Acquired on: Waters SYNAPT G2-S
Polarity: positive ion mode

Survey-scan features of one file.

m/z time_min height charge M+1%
204.1340 8.71 1.2e5 1 9
158.1287 8.71 8.3e3 - -
706.1275 8.77 3.0e3 - -
156.0420 8.77 2.1e3 - -
117.0549 8.77 1.8e3 - -
268.0510 8.85 2.1e5 1 10
186.1059 8.85 1.8e5 1 9
230.0953 8.85 1.1e5 1 11
497.1373 8.85 4.3e4 - -
164.9882 8.85 3.5e4 - -
127.0325 8.85 2.9e4 - -
176.1280 8.85 2.5e4 1 11
184.0901 8.85 2.0e4 1 11
180.9830 8.85 1.6e4 - -
224.0614 8.85 1.4e4 - -
457.1658 8.85 7.7e3 1 30
208.9778 8.85 7.1e3 - -
283.0616 8.85 7.1e3 - -
495.1217 8.85 5.0e3 - -
209.0381 8.85 4.3e3 - -
166.9854 8.85 4.0e3 - -
160.9012 8.85 4.0e3 - -
782.1430 8.85 2.3e3 - -
201.1163 8.85 1.7e3 - -
176.8752 8.91 2.7e5 1 1
306.0065 8.91 2.7e4 - -
452.6972 8.91 1.6e4 1 5
314.7863 8.91 1.3e4 - -
370.7525 8.91 1.0e4 - -
240.8996 8.91 9.4e3 - -
284.8886 8.91 9.1e3 - -
246.9335 8.91 9.0e3 - -
508.6634 8.91 5.9e3 - -
308.0041 8.91 5.4e3 - -
340.8551 8.91 5.2e3 - -
245.1064 8.91 4.9e3 - -
316.7849 8.91 4.4e3 - -
372.7506 8.91 4.3e3 - -
256.8941 8.91 3.7e3 - -
510.6606 8.91 3.6e3 - -
180.8716 8.91 3.6e3 - -
552.6529 8.91 3.3e3 1 36
412.7626 8.91 3.3e3 - -
550.6736 8.91 3.3e3 - -
136.9403 8.91 3.1e3 - -
228.0795 8.91 3.1e3 - -
468.7278 8.91 2.6e3 - -
242.8973 8.91 2.2e3 - -
730.5207 8.91 2.2e3 - -
752.5639 8.91 2.1e3 1 34
790.5185 8.91 1.8e3 1 41
606.6386 8.91 1.8e3 - -
330.8175 8.91 1.7e3 - -
422.8000 8.91 1.7e3 - -
245.1602 8.99 1.3e4 1 17
590.6085 8.99 6.9e3 1 43
705.1280 8.99 4.7e3 1 56
652.6091 8.99 2.9e3 1 35
690.5643 8.99 2.8e3 1 38
728.5203 8.99 2.1e3 - -
522.6517 8.99 2.0e3 1 50
550.6342 8.99 1.7e3 1 50
779.1467 9.05 7.2e3 - -
780.1473 9.05 6.6e3 - -
781.1458 9.05 5.9e3 - -
233.0780 9.05 2.2e3 - -
436.7236 9.05 1.9e3 - -
375.2119 9.05 1.8e3 - -
783.1429 9.05 1.7e3 1 31
160.0969 9.13 4.4e4 1 9
100.0758 9.13 3.6e3 - -
277.1041 9.13 1.8e3 - -
143.0817 9.19 1.8e4 - -
417.2440 9.19 1.2e4 1 26
194.1178 9.19 2.0e3 1 19
275.1594 9.25 3.8e4 1 14
241.1543 9.25 9.5e3 1 17
300.1004 9.25 4.9e3 - -
186.1116 9.33 1.6e4 1 10
192.1228 9.33 5.8e3 - -
178.1075 9.33 3.1e3 - -
169.1334 9.33 3.1e3 - -
129.0659 9.39 3.5e4 - -
190.1186 9.39 1.5e4 - -
132.1020 9.39 7.6e3 - -
126.0914 9.39 2.7e3 - -
330.1895 9.39 2.0e3 - -
154.1341 9.47 3.8e4 - -
240.2322 9.47 3.8e3 - -
194.1538 9.47 3.1e3 - -
124.0872 9.47 3.1e3 - -
213.1227 9.47 2.8e3 - -
469.0946 9.52 6.9e4 - -
137.0459 9.52 8.4e3 - -
162.4108 9.60 4.2e3 - -
162.4190 9.60 2.3e3 - -
162.1128 9.66 3.7e6 1 7
103.0393 9.66 2.4e5 1 4
102.0916 9.66 6.2e4 1 6
162.4480 9.66 2.8e3 - -
